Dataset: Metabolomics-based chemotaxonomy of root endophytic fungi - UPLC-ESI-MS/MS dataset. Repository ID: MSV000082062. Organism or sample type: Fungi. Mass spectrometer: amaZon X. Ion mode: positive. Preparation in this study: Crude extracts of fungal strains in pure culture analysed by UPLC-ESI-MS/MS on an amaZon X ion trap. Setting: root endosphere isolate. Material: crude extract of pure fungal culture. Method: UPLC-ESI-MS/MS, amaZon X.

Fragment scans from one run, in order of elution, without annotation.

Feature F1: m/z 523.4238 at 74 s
abundant [>40%]: 298.961 299.259 504.407
less abundant [10-40%]: 241.897 296.989 301.834 308.020 326.804 469.084 483.211

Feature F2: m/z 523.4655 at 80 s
abundant [>40%]: 298.276 299.232
less abundant [10-40%]: 207.178 225.053 242.147 269.115 271.082 278.146 280.303 476.335
low abundance [<10%]: 243.146 285.209 374.927 520.738

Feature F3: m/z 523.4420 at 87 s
abundant [>40%]: 225.001 299.284 327.116 506.428
less abundant [10-40%]: 206.990 266.178 286.115 300.312 504.459
low abundance [<10%]: 205.042

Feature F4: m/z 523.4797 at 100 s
abundant [>40%]: 266.272 268.132 298.991 299.325 507.123
less abundant [10-40%]: 242.084 281.177 459.927 504.334
low abundance [<10%]: 224.986 256.104

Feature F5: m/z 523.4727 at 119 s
abundant [>40%]: 207.084 281.988 298.137 300.116 339.053 353.052 503.396 504.207
less abundant [10-40%]: 360.230 360.820 476.958

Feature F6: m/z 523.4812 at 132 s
abundant [>40%]: 207.132 282.053 297.087 299.151 446.834 486.837
less abundant [10-40%]: 268.147 296.834 329.834 461.146 487.960
low abundance [<10%]: 272.080 504.281

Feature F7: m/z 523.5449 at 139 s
abundant [>40%]: 282.241 410.866 450.116 504.334
less abundant [10-40%]: 242.148 245.923 281.147 346.865 378.022 486.740
low abundance [<10%]: 206.949 225.200 227.043

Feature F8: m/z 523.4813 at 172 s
abundant [>40%]: 193.866 225.084 268.022 281.240 299.280 402.740 418.960
less abundant [10-40%]: 163.115 207.054 351.959 353.146
low abundance [<10%]: 474.230

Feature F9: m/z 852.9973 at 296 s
abundant [>40%]: 706.443 707.396
less abundant [10-40%]: 398.150 399.164 708.364
low abundance [<10%]: 367.151 380.151 381.143 560.327 561.323 675.384 709.505

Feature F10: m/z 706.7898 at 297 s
abundant [>40%]: 398.141 560.275
less abundant [10-40%]: 399.151 561.255
low abundance [<10%]: 366.136 367.207 380.152 381.147 382.180 400.153 561.561 562.286 563.193

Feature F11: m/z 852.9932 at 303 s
abundant [>40%]: 706.396 707.409
less abundant [10-40%]: 398.163 399.209 708.408
low abundance [<10%]: 380.190 494.006 561.220 709.445

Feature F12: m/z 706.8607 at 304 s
abundant [>40%]: 398.137 560.286 561.272
less abundant [10-40%]: 380.127 399.147
low abundance [<10%]: 219.834 338.282 367.132 381.041 382.084 384.084 450.053 496.991 534.959 544.304 559.334 560.733 561.507 562.278 562.555 563.366 565.178 572.085 619.387
